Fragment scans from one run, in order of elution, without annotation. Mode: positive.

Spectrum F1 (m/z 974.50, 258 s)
BIG PEAKS (over 40%): 112.8925; 114.8915. MID-SIZE PEAKS (10 to 40%): 355.0700; 429.0902; 672.4692; 706.4030; 806.3559; 928.3158; 952.9208; 968.1565. SMALL PEAKS (up to 10%): 122.9176; 711.8861; 954.1942.

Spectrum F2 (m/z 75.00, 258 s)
BIG PEAKS (over 40%): 59.0503. MID-SIZE PEAKS (10 to 40%): 53.0015; 60.0450; 61.0293; 69.0428. SMALL PEAKS (up to 10%): 53.0393; 55.0524; 65.0371; 70.0635.

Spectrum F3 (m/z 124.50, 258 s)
BIG PEAKS (over 40%): 58.0657; 59.0502; 65.0388; 73.0648; 77.0399; 86.0969; 91.0546; 118.0869. MID-SIZE PEAKS (10 to 40%): 55.0548; 57.0704; 59.0721; 60.0471; 61.0294; 67.0540; 69.0698; 78.0340; 79.0539; 81.0712; 84.9613; 87.0944; 93.0691; 97.0629; 105.0697; 109.0078; 111.0797; 119.0866; 120.0856; 121.0293.

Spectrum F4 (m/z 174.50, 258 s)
BIG PEAKS (over 40%): 136.0760; 149.0242; 165.0561; 171.1124. MID-SIZE PEAKS (10 to 40%): 69.0706; 70.0670; 77.0384; 81.0692; 84.0797; 91.0532; 93.0681; 105.0346; 115.0565; 118.0844; 119.0484; 121.0994; 123.0445; 125.1024; 135.1198; 137.0818; 141.9594; 147.0448; 161.0946; 162.1122; 163.0396; 163.1143; 166.0775; 170.0983.

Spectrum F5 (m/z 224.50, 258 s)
BIG PEAKS (over 40%): 149.0222; 205.1579; 220.1813. MID-SIZE PEAKS (10 to 40%): 77.0394; 111.1179; 117.0692; 129.0706; 135.1154; 145.1016; 149.1320; 159.0646; 165.0543; 177.1293; 203.1458; 204.1393; 206.1650; 207.0329; 207.1735; 209.1526; 214.0875; 217.1092; 217.1962; 219.1736. SMALL PEAKS (up to 10%): 69.0695; 91.0549; 93.0710; 119.0846; 158.0270.

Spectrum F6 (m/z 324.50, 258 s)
BIG PEAKS (over 40%): 183.1015; 197.9255; 199.1692; 251.0018; 321.9044. MID-SIZE PEAKS (10 to 40%): 59.0598; 107.0808; 112.8953; 119.0807; 136.0737; 137.1050; 171.0823; 185.1480; 209.1155; 223.1366; 224.1327; 249.1429; 257.2509; 267.1925; 281.2075; 285.1834; 293.8723; 299.1516; 301.1461; 307.2569; 311.2898; 314.1017; 317.1482.

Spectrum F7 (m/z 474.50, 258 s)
BIG PEAKS (over 40%): 341.0164; 429.0901; 430.0832; 445.1170; 446.1184; 447.1142. MID-SIZE PEAKS (10 to 40%): 147.0648; 207.0318; 221.0835; 223.0636; 281.0447; 295.0990; 342.0201; 343.0136; 369.1206; 371.1213; 431.0831; 448.1143; 459.1724; 462.1437. SMALL PEAKS (up to 10%): 73.0442; 149.0450; 283.0486; 324.9858; 338.7027; 370.1175; 432.0863; 443.1327.

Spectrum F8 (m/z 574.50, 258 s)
BIG PEAKS (over 40%): 112.8969; 114.8934; 221.0830; 222.0840; 281.0535; 304.7476; 355.0728; 552.2446; 557.0939; 563.0826. MID-SIZE PEAKS (10 to 40%): 147.0668; 207.0266; 223.0827; 230.8106; 295.1090; 296.1074; 318.7213; 324.7183; 336.7059; 356.6761; 364.7037; 369.1228; 370.1303; 371.1309; 552.4935; 553.2373; 562.0848; 569.7614.

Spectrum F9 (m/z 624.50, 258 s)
BIG PEAKS (over 40%): 355.0660; 610.1790. MID-SIZE PEAKS (10 to 40%): 221.0807; 266.9977; 281.0497; 283.0553; 356.0634; 357.0684; 611.1772; 612.1765; 613.1848; 614.1810. SMALL PEAKS (up to 10%): 112.8935; 208.0244; 227.2025; 296.0982; 358.0604; 369.1265; 415.0378; 595.1767; 608.2100; 616.1600.

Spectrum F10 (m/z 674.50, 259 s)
BIG PEAKS (over 40%): 341.0258; 355.0684; 429.0952; 430.0795. MID-SIZE PEAKS (10 to 40%): 112.8954; 114.8903; 147.0657; 208.0101; 221.0806; 222.0742; 223.0831; 262.7639; 281.0455; 306.7333; 320.7137; 343.0024; 356.0693; 369.1317; 400.9827; 431.0993; 432.0851; 538.5840; 580.5585; 638.5032; 665.7149; 671.3600. SMALL PEAKS (up to 10%): 219.0150; 257.9879.

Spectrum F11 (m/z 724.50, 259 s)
BIG PEAKS (over 40%): 112.8953. MID-SIZE PEAKS (10 to 40%): 114.8915; 246.7845; 302.7428; 304.7392; 320.7242; 322.7122; 440.3822; 464.6595; 467.3728; 490.6575; 504.6164; 512.5699; 524.5381; 528.5532; 568.5125; 574.7951; 598.5568; 615.5942; 626.5057; 702.5123; 704.2577; 705.1352; 711.7656; 713.5940. SMALL PEAKS (up to 10%): 360.7097; 604.4760; 711.6412.

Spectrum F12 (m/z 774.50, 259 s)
BIG PEAKS (over 40%): 758.2086; 760.2231. MID-SIZE PEAKS (10 to 40%): 112.8934; 221.0922; 281.0512; 341.0123; 341.8865; 512.6584; 759.2043. SMALL PEAKS (up to 10%): 114.8932; 223.0726; 244.7831; 318.7012; 320.7137; 496.5970; 506.5534; 670.5626; 741.1913; 761.1824.

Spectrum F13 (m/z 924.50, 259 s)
BIG PEAKS (over 40%): 906.2534; 908.2538; 921.9929. MID-SIZE PEAKS (10 to 40%): 112.8948; 114.8941; 208.0162; 355.0673; 536.5834; 552.5002; 618.5566; 662.4396; 907.2838; 909.8889; 910.2851; 914.2307; 922.2502. SMALL PEAKS (up to 10%): 257.9902; 369.1130; 429.0872; 512.6840; 748.3790; 769.5588; 888.2301.

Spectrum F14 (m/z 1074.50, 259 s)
BIG PEAKS (over 40%): 112.8944; 114.8921. MID-SIZE PEAKS (10 to 40%): 186.8202; 257.9895; 628.4514; 651.7388; 674.4152; 946.2148. SMALL PEAKS (up to 10%): 116.8879.

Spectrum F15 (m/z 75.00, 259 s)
BIG PEAKS (over 40%): 59.0513; 60.0449; 69.0444. MID-SIZE PEAKS (10 to 40%): 53.0026; 61.0311. SMALL PEAKS (up to 10%): 51.0256; 53.0386; 55.0528; 65.0405; 67.0548; 68.0567; 70.0393; 72.0816; 73.0647.

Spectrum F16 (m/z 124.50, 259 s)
BIG PEAKS (over 40%): 58.0655; 59.0496; 65.0390; 73.0651; 77.0386; 86.0970; 91.0551; 118.0872. MID-SIZE PEAKS (10 to 40%): 53.0385; 55.0546; 56.0503; 59.0718; 67.0537; 69.0697; 70.0658; 72.0805; 79.0534; 81.0698; 86.0612; 94.0548; 105.0688; 107.0706; 108.0794; 109.0117; 109.1003; 117.0703; 121.0290; 122.0935.

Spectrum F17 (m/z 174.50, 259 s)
BIG PEAKS (over 40%): 91.0520; 123.0415; 136.0722; 149.0210; 163.0375; 165.0530; 171.1107. MID-SIZE PEAKS (10 to 40%): 55.0535; 65.0368; 69.0695; 73.0641; 77.0376; 81.0683; 84.0789; 93.0660; 95.0478; 109.0983; 117.0588; 118.0840; 119.0475; 130.0674; 135.1075; 137.0801; 147.0419; 149.1107; 156.0906; 157.0927; 162.1100.

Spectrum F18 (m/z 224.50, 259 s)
BIG PEAKS (over 40%): 149.0210; 205.1571; 219.1734. MID-SIZE PEAKS (10 to 40%): 57.0695; 69.0679; 77.0374; 91.0523; 93.0685; 111.1147; 121.0262; 127.1100; 129.0667; 141.0002; 145.0984; 149.1301; 159.0654; 161.0930; 165.0560; 177.0545; 177.1282; 190.9991; 203.1405; 206.1600; 209.1530; 214.0904; 217.1067; 217.1947; 220.1791.

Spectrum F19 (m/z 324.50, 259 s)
BIG PEAKS (over 40%): 59.0606; 98.9835; 112.8961; 114.8932; 197.9213; 199.1685; 203.0522; 223.0669; 271.0979; 309.3022. MID-SIZE PEAKS (10 to 40%): 69.0713; 111.1186; 137.1357; 153.0727; 161.9523; 169.1053; 184.0969; 185.1156; 193.1501; 200.8573; 215.0262; 215.0653; 257.2484; 277.1429; 301.1446; 302.1436; 315.1362; 321.9055.

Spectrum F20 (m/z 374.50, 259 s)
BIG PEAKS (over 40%): 267.0019; 355.0708; 356.0725; 371.1027. MID-SIZE PEAKS (10 to 40%): 73.0470; 149.0237; 250.9695; 268.0029; 268.9924; 281.0530; 357.0656; 372.1079. SMALL PEAKS (up to 10%): 129.0562; 147.0663; 167.0361; 199.9280; 251.9685; 265.0198; 282.0493; 351.9338; 358.0699; 359.0687.

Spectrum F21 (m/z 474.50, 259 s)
BIG PEAKS (over 40%): 221.0834; 341.0147; 429.0844; 445.1175; 446.1170. MID-SIZE PEAKS (10 to 40%): 147.0620; 207.0314; 208.0327; 281.0477; 295.1010; 324.9800; 342.0134; 343.0143; 369.1178; 430.0854; 431.0869; 447.1151; 462.1464. SMALL PEAKS (up to 10%): 73.0453; 149.0456; 222.0857; 283.0443; 359.0307; 370.1197; 448.1194; 461.1606; 463.1539; 464.1474.

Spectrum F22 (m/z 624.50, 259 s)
BIG PEAKS (over 40%): 355.0669; 610.1793; 611.1790. MID-SIZE PEAKS (10 to 40%): 221.0833; 266.9962; 281.0518; 356.0697; 357.0699; 612.1831; 613.1830; 614.1760. SMALL PEAKS (up to 10%): 112.8949; 223.0789; 282.0498; 296.1129; 371.1060; 402.9792; 415.0349; 512.5593; 608.2281; 609.2003.

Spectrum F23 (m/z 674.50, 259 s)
BIG PEAKS (over 40%): 112.8943; 341.0191; 355.0685; 429.0858. MID-SIZE PEAKS (10 to 40%): 114.8941; 149.0511; 207.0182; 221.0880; 222.0782; 244.7939; 262.7573; 267.0028; 281.0520; 297.0995; 304.7399; 328.7528; 330.7736; 342.0212; 343.0108; 356.0674; 420.6602; 430.0889; 431.0817; 432.0909; 584.5978; 663.6105. SMALL PEAKS (up to 10%): 282.0678; 338.7888.

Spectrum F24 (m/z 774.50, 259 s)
BIG PEAKS (over 40%): 758.2250; 759.2347; 760.2192. MID-SIZE PEAKS (10 to 40%): 112.8938; 114.8920; 221.0858; 281.0530; 282.0532; 429.0838; 495.4180; 636.9482; 674.4372; 682.5889; 761.2225. SMALL PEAKS (up to 10%): 257.9932; 378.6663; 414.6859; 430.1029; 474.5473; 485.8426; 503.1011; 534.5898; 594.5554; 665.4417; 678.4665; 698.5278; 761.6890; 762.2347.

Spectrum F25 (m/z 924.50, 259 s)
BIG PEAKS (over 40%): 112.8968; 910.2723; 916.2386; 921.9968. MID-SIZE PEAKS (10 to 40%): 114.8895; 355.0552; 429.0814; 804.3823; 907.2625; 909.2075; 912.2248. SMALL PEAKS (up to 10%): 430.0883; 608.5417.

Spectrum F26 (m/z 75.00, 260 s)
BIG PEAKS (over 40%): 59.0494. MID-SIZE PEAKS (10 to 40%): 53.0024; 60.0440; 61.0286; 69.0436. SMALL PEAKS (up to 10%): 52.0299; 53.0387; 55.0546; 65.0378; 71.0584.

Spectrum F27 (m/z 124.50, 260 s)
BIG PEAKS (over 40%): 58.0653; 59.0496; 86.0970; 118.0872. MID-SIZE PEAKS (10 to 40%): 55.0542; 59.0722; 60.0496; 65.0387; 67.0546; 69.0697; 70.0676; 72.0819; 73.0648; 77.0388; 79.0540; 80.0509; 81.0702; 86.0605; 91.0543; 103.0556; 107.0791; 109.0086; 114.0944; 115.0568; 117.0713; 119.0852; 121.0288; 121.0636.

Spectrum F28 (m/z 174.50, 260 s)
BIG PEAKS (over 40%): 91.0514; 119.0470; 123.0424; 136.0729; 149.0218; 163.0411; 165.0533; 171.1118. MID-SIZE PEAKS (10 to 40%): 77.0371; 81.0692; 83.0862; 84.0802; 93.0645; 95.0467; 97.9657; 115.0547; 116.0625; 117.0709; 135.1079; 147.0411; 151.1090; 157.0986; 161.0952; 162.1121; 166.0686; 169.1199; 170.0968; 172.1164.

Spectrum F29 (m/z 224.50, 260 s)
BIG PEAKS (over 40%): 149.0230; 205.1587; 220.1825. MID-SIZE PEAKS (10 to 40%): 57.0696; 69.0685; 77.0374; 91.0527; 93.0679; 95.0843; 105.0676; 111.1142; 121.0283; 128.0601; 129.0687; 145.1004; 159.0655; 161.0969; 165.0578; 173.0811; 177.0568; 203.1464; 206.1652; 207.1744; 214.0903; 217.1037; 217.1940; 219.1784; 221.1882.

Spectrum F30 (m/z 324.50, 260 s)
BIG PEAKS (over 40%): 111.1181; 112.8954; 153.0120; 197.9306; 199.1710; 203.0564; 228.0862; 257.2492; 285.2041; 301.1398; 305.2552. MID-SIZE PEAKS (10 to 40%): 69.0712; 98.9867; 114.8944; 121.0990; 132.1033; 176.0551; 182.0871; 184.0763; 197.1058; 212.8514; 213.9112; 223.0644; 252.9997; 280.0939; 281.0527; 311.3055; 321.9093.

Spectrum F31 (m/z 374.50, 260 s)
BIG PEAKS (over 40%): 267.0003; 355.0701; 356.0711; 371.1011; 372.1057. MID-SIZE PEAKS (10 to 40%): 73.0471; 149.0223; 267.9986; 268.9963; 281.0517; 357.0693. SMALL PEAKS (up to 10%): 112.8952; 129.0558; 147.0627; 167.0344; 199.9221; 203.0529; 250.9702; 279.1498; 283.0567; 285.0085; 353.9267; 358.0710; 359.0691; 367.3607; 371.3183.

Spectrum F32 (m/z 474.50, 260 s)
BIG PEAKS (over 40%): 341.0191; 429.0879; 445.1209; 446.1219. MID-SIZE PEAKS (10 to 40%): 147.0633; 149.0463; 207.0322; 221.0818; 281.0500; 295.1056; 342.0196; 343.0147; 369.1205; 430.0879; 431.0835; 447.1203; 462.1451. SMALL PEAKS (up to 10%): 73.0454; 222.0843; 223.0671; 296.0986; 324.9840; 344.0186; 370.1193; 371.1133; 443.1392; 457.2925; 459.1709.

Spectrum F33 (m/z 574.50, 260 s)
BIG PEAKS (over 40%): 112.8950; 147.0650; 221.0873; 222.0845; 296.1028; 355.0807; 534.1959; 552.2003. MID-SIZE PEAKS (10 to 40%): 114.8935; 196.8719; 207.0313; 208.0432; 217.1149; 226.0337; 229.1485; 244.7857; 281.0661; 286.7760; 318.7196; 320.7271; 369.1275; 370.1185; 371.1148; 374.6779; 388.7349; 521.7553; 551.2357; 557.0773.

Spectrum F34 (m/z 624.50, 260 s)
BIG PEAKS (over 40%): 355.0680; 610.1815; 611.1843. MID-SIZE PEAKS (10 to 40%): 221.0813; 266.9960; 281.0499; 356.0739; 357.0621; 400.9721; 612.1835; 613.1867. SMALL PEAKS (up to 10%): 147.0667; 208.0150; 222.0847; 266.7563; 267.9995; 268.9911; 282.0526; 295.1049; 320.7209; 326.9676; 354.9242; 358.0642; 371.1081; 415.0322; 609.2124; 610.5339; 614.1727.

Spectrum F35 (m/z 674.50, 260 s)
BIG PEAKS (over 40%): 341.0171; 429.0847; 430.0905. MID-SIZE PEAKS (10 to 40%): 112.8943; 114.8918; 149.0455; 207.0274; 208.0148; 221.0809; 225.0454; 254.8159; 257.9948; 281.0590; 295.1052; 320.7373; 336.6927; 342.0253; 343.0081; 355.0699; 546.5296; 646.4445; 654.4980. SMALL PEAKS (up to 10%): 223.0731; 266.9939; 299.0620; 355.0898; 401.0035; 433.0849.

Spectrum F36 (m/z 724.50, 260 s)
BIG PEAKS (over 40%): 112.8949; 114.8907; 320.7148. MID-SIZE PEAKS (10 to 40%): 122.9224; 219.0229; 598.5309; 682.4360; 694.6498; 708.5048; 722.4359. SMALL PEAKS (up to 10%): 716.5455.

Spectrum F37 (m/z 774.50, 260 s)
BIG PEAKS (over 40%): 758.2360; 759.2364. MID-SIZE PEAKS (10 to 40%): 112.8965; 114.8919; 221.0768; 281.0563; 355.0656; 356.0793; 415.0374; 504.1294; 583.7222; 752.4200; 760.2335; 761.2241; 762.2019; 763.2064; 766.6649. SMALL PEAKS (up to 10%): 219.0262; 221.0957; 222.0976; 320.7134; 430.1041; 470.5700; 503.1060; 688.4923; 764.2228.

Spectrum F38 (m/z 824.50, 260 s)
BIG PEAKS (over 40%): 112.8987; 257.9863; 295.1139; 341.0158; 596.5493; 621.5545; 822.3007. MID-SIZE PEAKS (10 to 40%): 244.7923; 282.0471; 288.7799; 355.0709; 520.6011; 750.3761. SMALL PEAKS (up to 10%): 114.8973.

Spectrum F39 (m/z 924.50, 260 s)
BIG PEAKS (over 40%): 812.2748; 856.2564; 868.2374; 906.2808; 907.2294; 908.2748; 910.2274; 914.2889; 922.0163. MID-SIZE PEAKS (10 to 40%): 112.8949; 429.0811; 545.7277; 558.5397; 568.5247; 602.4275; 646.4427; 662.4471; 716.3905; 776.3536; 816.3141; 895.2122; 899.6204; 902.2358; 906.2131; 908.2122; 910.2726; 911.7627; 921.9638.

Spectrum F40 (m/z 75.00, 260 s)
BIG PEAKS (over 40%): 59.0499; 60.0452. MID-SIZE PEAKS (10 to 40%): 53.0005; 55.0535; 61.0354; 69.0445; 70.0659. SMALL PEAKS (up to 10%): 53.0387; 58.0665; 65.0392; 72.0471; 73.0666.

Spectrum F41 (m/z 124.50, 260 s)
BIG PEAKS (over 40%): 58.0645; 59.0483; 65.0378; 86.0950; 118.0845. MID-SIZE PEAKS (10 to 40%): 55.0535; 59.0701; 67.0530; 69.0680; 70.0636; 73.0629; 77.0358; 79.0522; 81.0683; 91.0514; 93.0639; 108.0759; 109.0112; 115.0542; 119.0450; 121.0258; 121.0651; 122.0608. SMALL PEAKS (up to 10%): 82.0592; 86.0587; 87.1000; 103.0542; 105.0674.

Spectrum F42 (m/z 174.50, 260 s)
BIG PEAKS (over 40%): 91.0539; 119.0487; 123.0445; 136.0747; 149.0225; 163.0419; 165.0517; 170.0976; 171.1139. MID-SIZE PEAKS (10 to 40%): 55.0537; 59.0476; 65.0385; 69.0701; 73.0650; 77.0381; 95.0492; 95.0866; 105.0335; 117.0686; 119.0872; 125.0968; 128.0597; 129.0696; 141.0709; 143.0799; 157.1024; 162.1103; 169.0876.

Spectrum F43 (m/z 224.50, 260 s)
BIG PEAKS (over 40%): 91.0549; 129.0697; 149.0240; 205.1585. MID-SIZE PEAKS (10 to 40%): 55.0542; 57.0698; 67.0545; 69.0703; 77.0379; 79.0546; 93.0695; 95.0859; 105.0704; 111.1169; 113.0374; 119.0849; 121.0289; 133.1009; 135.1180; 145.1005; 159.0669; 161.0956; 165.0561; 181.1069; 203.1457; 206.1573; 219.1763; 220.1797.

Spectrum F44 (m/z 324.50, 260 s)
BIG PEAKS (over 40%): 112.8935; 174.9933; 197.9268; 199.1688; 241.1634; 250.9997; 257.2494; 267.1559; 292.2267; 301.1426; 307.1162; 309.2202; 317.1151; 321.8989. MID-SIZE PEAKS (10 to 40%): 111.1170; 114.8935; 137.0607; 153.0161; 219.1764; 279.1335; 289.1078; 289.2403; 293.8745; 297.1443; 315.1516; 315.3004; 316.1105; 319.2105.

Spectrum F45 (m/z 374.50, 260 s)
BIG PEAKS (over 40%): 266.9985; 355.0706; 371.1010. MID-SIZE PEAKS (10 to 40%): 73.0469; 149.0220; 250.9675; 267.9991; 268.9962; 281.0497; 356.0695; 357.0673; 372.1057. SMALL PEAKS (up to 10%): 147.0653; 199.9223; 207.0310; 252.9641; 265.0155; 269.9903; 285.0082; 351.9328; 353.9351; 358.0681.

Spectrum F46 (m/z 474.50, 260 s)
BIG PEAKS (over 40%): 341.0191; 429.0869; 445.1240. MID-SIZE PEAKS (10 to 40%): 73.0465; 147.0655; 207.0322; 221.0835; 281.0518; 295.1069; 342.0219; 343.0226; 369.1178; 370.1234; 371.1295; 430.0898; 431.0884; 443.1384; 446.1224; 447.1214; 448.1149; 459.1745; 462.1472; 463.1564. SMALL PEAKS (up to 10%): 149.0469; 223.0715; 296.1089; 324.9869; 464.1517.

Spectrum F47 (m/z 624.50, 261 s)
BIG PEAKS (over 40%): 355.0668; 610.1823; 611.1765. MID-SIZE PEAKS (10 to 40%): 221.0829; 356.0722; 357.0609; 612.1844; 613.1858. SMALL PEAKS (up to 10%): 112.8950; 114.8901; 223.0763; 266.9949; 281.0471; 295.1017; 296.0948; 358.0665; 415.0345; 607.2274; 609.2081.

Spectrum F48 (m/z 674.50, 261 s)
BIG PEAKS (over 40%): 112.8961; 221.0871; 341.0287; 355.0716; 429.0886; 430.0964; 431.0858. MID-SIZE PEAKS (10 to 40%): 114.8959; 207.0375; 264.7533; 281.0526; 295.1090; 320.7221; 322.7109; 324.9876; 342.0206; 343.0168; 356.0799; 357.0737; 371.1000; 432.0951; 652.5052. SMALL PEAKS (up to 10%): 116.8883; 147.0687; 212.8411; 219.0334; 262.7648; 351.9377.

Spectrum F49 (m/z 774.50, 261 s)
BIG PEAKS (over 40%): 503.1100; 758.2140; 759.2211; 760.2220. MID-SIZE PEAKS (10 to 40%): 112.8996; 114.8914; 221.0880; 281.0522; 320.7221; 341.0157; 355.0762; 389.8789; 429.0884; 430.0865; 431.1005; 504.1192; 640.4478; 688.4145; 698.4332; 758.2526; 761.2180; 766.6023. SMALL PEAKS (up to 10%): 223.0752; 224.0761; 356.0710; 418.0383; 514.5545; 518.6052.

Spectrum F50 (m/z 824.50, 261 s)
BIG PEAKS (over 40%): 355.0676; 512.5703; 604.5194; 733.5353. MID-SIZE PEAKS (10 to 40%): 112.8942; 114.8886; 221.0871; 336.6849; 357.0535; 429.0972; 540.5637; 613.5739; 772.5061. SMALL PEAKS (up to 10%): 356.0695.

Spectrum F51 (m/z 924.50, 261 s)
BIG PEAKS (over 40%): 112.8941; 790.3178; 906.2545; 908.2141; 909.2563; 910.2581. MID-SIZE PEAKS (10 to 40%): 114.8903; 221.0822; 283.0442; 322.7206; 430.0807; 431.0829; 514.5559; 542.5158; 646.4589; 662.4379; 664.4242; 672.4638; 720.4482; 750.5502; 856.2715; 901.5615; 902.4861; 907.2397; 912.2873; 922.0342. SMALL PEAKS (up to 10%): 264.7579; 921.9981.

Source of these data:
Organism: Homo sapiens
MS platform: TripleTOF 5600+
This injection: material: serum; method: SWATH positive mode; clinical group: NASH with hepatocellular carcinoma
Data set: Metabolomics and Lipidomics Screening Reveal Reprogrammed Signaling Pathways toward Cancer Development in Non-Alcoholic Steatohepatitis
